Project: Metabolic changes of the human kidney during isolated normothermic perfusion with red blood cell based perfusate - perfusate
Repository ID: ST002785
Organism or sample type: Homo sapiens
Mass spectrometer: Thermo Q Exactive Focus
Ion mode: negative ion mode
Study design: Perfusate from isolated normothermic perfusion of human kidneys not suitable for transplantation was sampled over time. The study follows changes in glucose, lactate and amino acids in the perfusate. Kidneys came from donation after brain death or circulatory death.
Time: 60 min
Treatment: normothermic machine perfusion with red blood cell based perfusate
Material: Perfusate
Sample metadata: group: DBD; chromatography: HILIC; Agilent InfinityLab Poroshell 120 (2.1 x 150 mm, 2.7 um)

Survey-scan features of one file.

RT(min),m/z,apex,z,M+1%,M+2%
1.67,178.815,2.3e5,-,-,-
1.67,103.040,1.5e5,-,-,-
1.67,247.990,1.2e5,-,-,-
1.67,268.031,8.7e4,-,-,-
1.67,236.971,7.9e4,-,-,-
1.67,92.034,7.7e4,-,-,-
1.67,85.029,6.1e4,-,-,-
1.67,172.097,3.8e4,-,-,-
1.67,222.764,3.3e4,-,-,-
1.67,127.001,2.0e5,-,-,-
1.67,176.817,1.4e5,-,-,-
1.67,242.109,3.8e4,-,-,-
1.67,188.075,3.6e4,-,-,-
1.67,247.118,3.5e4,-,-,-
1.68,234.975,2.3e5,-,-,-
1.68,127.040,5.5e4,-,-,-
1.69,255.090,6.5e4,-,-,-
1.69,180.999,5.7e4,-,-,-
1.69,139.113,3.9e4,-,-,-
1.69,243.085,3.3e4,-,-,-
1.69,203.109,3.3e4,-,-,-
1.69,262.005,3.1e4,-,-,-
1.69,241.105,2.7e5,-,-,-
1.69,319.212,1.9e5,1,18,-
1.69,446.188,9.4e4,-,-,-
1.69,244.080,4.2e4,-,-,-
1.70,174.059,8.1e4,-,-,-
1.70,145.087,4.8e4,-,-,-
1.70,240.064,3.9e4,-,-,-
1.70,300.094,3.7e4,-,-,-
1.70,163.008,3.6e4,-,-,-
1.71,223.020,4.5e4,-,-,-
1.71,119.070,3.4e4,-,-,-
1.71,148.970,3.2e4,-,-,-
1.72,254.015,6.2e4,-,-,-
1.72,247.892,4.6e4,-,-,-
1.73,190.859,9.4e4,-,-,-
1.73,135.047,5.2e4,-,-,-
1.73,192.856,6.7e4,-,-,-
1.73,105.019,5.7e4,-,-,-
1.73,213.784,4.4e4,-,-,-
1.75,218.876,2.4e5,-,-,-
1.75,115.004,2.2e5,-,-,-
1.75,220.873,7.9e4,-,-,-
1.77,129.019,2.3e5,-,-,-
1.77,178.844,1.1e5,-,-,-
1.77,180.842,1.2e5,-,-,-
1.77,140.919,8.0e4,-,-,-
1.77,235.809,5.5e4,-,-,-
1.77,344.037,5.1e4,-,-,-
1.77,233.810,4.8e4,-,-,-
1.77,292.115,3.3e4,-,-,-
1.79,136.863,1.4e5,-,-,-
1.79,229.119,8.0e4,-,-,-
1.79,195.851,4.0e4,-,-,-
1.79,169.834,1.8e5,-,-,-
1.79,125.900,6.5e4,-,-,-
1.80,193.854,1.9e5,-,-,-
1.80,167.837,1.5e5,-,-,-
1.80,209.949,5.1e4,-,-,-
1.80,379.002,4.7e4,-,-,-
1.80,143.868,4.3e4,-,-,-
1.80,243.135,3.5e4,-,-,-
1.80,208.934,4.0e4,-,-,-
1.81,171.831,9.2e4,-,-,-
1.82,138.890,8.4e4,-,-,-
1.83,153.868,9.8e4,-,-,-
1.83,194.093,5.1e4,-,-,-
1.83,208.789,4.6e4,-,-,-
1.84,206.792,3.4e4,-,-,-
1.84,333.131,3.1e4,-,-,-
1.85,208.921,6.4e4,-,-,-
1.85,155.865,6.2e4,-,-,-
1.85,118.004,4.5e4,-,-,-
1.85,192.078,4.0e4,-,-,-
1.85,189.139,1.2e5,-,-,-
1.85,159.076,6.3e4,-,-,-
1.85,319.152,4.2e4,-,-,-
1.85,215.138,3.9e4,-,-,-
1.86,134.853,3.5e4,-,-,-
1.86,209.129,3.0e4,-,-,-
1.88,210.088,1.4e5,-,-,-
1.88,235.120,5.1e4,-,-,-
1.88,180.078,5.0e4,-,-,-
1.88,125.900,4.6e4,-,-,-
1.88,150.075,3.9e4,-,-,-
1.88,134.080,3.3e4,-,-,-
1.88,131.061,3.2e4,-,-,-
1.90,175.028,3.0e4,-,-,-
1.91,407.033,7.4e4,-,-,-
1.91,177.905,6.7e4,-,-,-
1.91,179.902,4.4e4,-,-,-
1.91,437.972,3.6e4,-,-,-
1.91,409.029,3.1e4,-,-,-
1.91,231.921,3.1e4,-,-,-
1.91,366.004,3.5e4,-,-,-
1.91,350.076,3.3e4,-,-,-
1.92,100.933,1.3e5,-,-,-
1.92,336.070,1.1e5,-,-,-
1.92,144.967,3.8e4,-,-,-
1.92,214.859,3.7e4,-,-,-
1.92,220.976,3.4e4,-,-,-
1.92,404.014,1.4e5,-,-,-
1.92,217.854,8.0e4,-,-,-
1.92,212.002,8.0e4,-,-,-
1.92,113.926,7.2e4,-,-,-
1.92,152.939,5.7e4,-,-,-
1.92,176.884,5.6e4,-,-,-
1.92,186.973,4.7e4,-,-,-
1.92,338.067,4.1e4,-,-,-
1.92,404.058,3.1e4,-,-,-
1.92,364.055,3.0e4,-,-,-
1.93,131.944,1.5e5,-,-,-
1.93,99.925,6.0e4,-,-,-
1.93,133.923,3.7e4,-,-,-
1.93,206.163,3.0e4,-,-,-
1.93,609.140,2.9e4,-,-,-
1.94,116.972,2.2e5,-,-,-
1.94,176.983,1.1e5,-,-,-
1.94,118.969,8.4e4,-,-,-
1.94,232.979,6.1e4,-,-,-
1.94,151.043,1.3e5,-,-,-
1.94,249.099,7.5e4,-,-,-
1.94,128.950,6.5e4,-,-,-
1.94,107.923,3.6e4,-,-,-
1.95,173.005,5.4e4,-,-,-
1.95,173.957,4.0e4,-,-,-
1.95,162.939,3.9e4,-,-,-
1.95,368.081,3.8e4,-,-,-
1.95,217.034,1.2e5,-,-,-
1.95,136.991,4.5e4,-,-,-
1.96,207.012,5.1e4,-,-,-
1.96,159.157,4.5e4,-,-,-
1.96,179.035,4.4e4,-,-,-
1.96,428.102,3.8e4,-,-,-
1.96,162.913,3.3e4,-,-,-
1.96,235.973,3.0e4,-,-,-
1.97,205.159,1.7e5,-,-,-
1.97,120.035,1.1e5,-,-,-
1.97,140.986,1.0e5,-,-,-
1.97,157.005,7.2e4,-,-,-
1.97,223.020,5.8e4,-,-,-
1.97,263.114,3.7e4,-,-,-
1.97,253.111,3.4e4,-,-,-
1.97,339.199,2.6e5,1,21,18
1.97,201.906,1.1e5,-,-,-
1.97,168.999,9.8e4,-,-,-
1.97,180.033,6.6e4,-,-,-
1.97,288.074,4.6e4,-,-,-
1.97,239.096,4.2e4,-,-,-
1.97,231.019,3.9e4,-,-,-
1.97,250.111,3.6e4,-,-,-
1.97,193.087,3.0e4,-,-,-
1.98,227.004,1.3e5,-,-,-
1.98,224.077,5.3e4,-,-,-
1.98,185.048,4.4e4,-,-,-
1.98,297.152,1.8e5,-,-,-
1.98,305.248,7.7e4,-,-,-
1.98,171.012,6.9e4,-,-,-
1.98,381.373,6.5e4,-,-,-
1.98,110.976,6.0e4,-,-,-
1.98,270.088,5.8e4,-,-,-
1.98,368.361,5.4e4,-,-,-
1.98,194.049,3.8e4,-,-,-
1.99,363.251,1.1e5,-,-,-
1.99,422.116,7.0e4,-,-,-
1.99,225.069,4.7e4,-,-,-
1.99,266.151,3.8e4,-,-,-
1.99,150.002,3.5e4,-,-,-
2.00,327.232,1.8e5,1,26,-
2.00,158.049,1.5e5,-,-,-
2.00,367.358,1.3e5,-,-,-
2.00,315.041,1.2e5,-,-,-
2.00,236.096,1.1e5,-,-,-
2.00,309.279,1.1e5,-,-,-
2.00,307.264,8.8e4,-,-,-
2.00,197.060,7.0e4,-,-,-
2.00,277.059,6.5e4,-,-,-
2.00,339.326,6.0e4,-,-,-
2.00,278.072,5.2e4,-,-,-
2.00,166.914,5.1e4,-,-,-
2.00,280.069,5.0e4,-,-,-
2.00,339.207,4.8e4,-,-,-
2.00,342.270,4.7e4,-,-,-
2.00,353.199,4.5e4,-,-,-
2.00,353.342,4.5e4,-,-,-
2.00,133.992,3.9e4,-,-,-
2.00,361.235,3.8e4,-,-,-
2.00,194.987,3.8e4,-,-,-
2.00,311.295,2.6e5,1,20,-
2.00,375.220,2.5e5,1,15,-
2.00,343.285,2.1e5,-,-,-
2.00,315.209,1.9e5,1,20,39
2.00,222.080,1.7e5,-,-,-
2.00,365.267,1.7e5,-,-,-
2.00,213.963,1.6e5,-,-,-
2.00,341.222,1.3e5,-,-,-
2.00,343.265,1.2e5,1,25,-
2.00,192.989,1.2e5,-,-,-
2.00,166.022,1.0e5,-,-,-
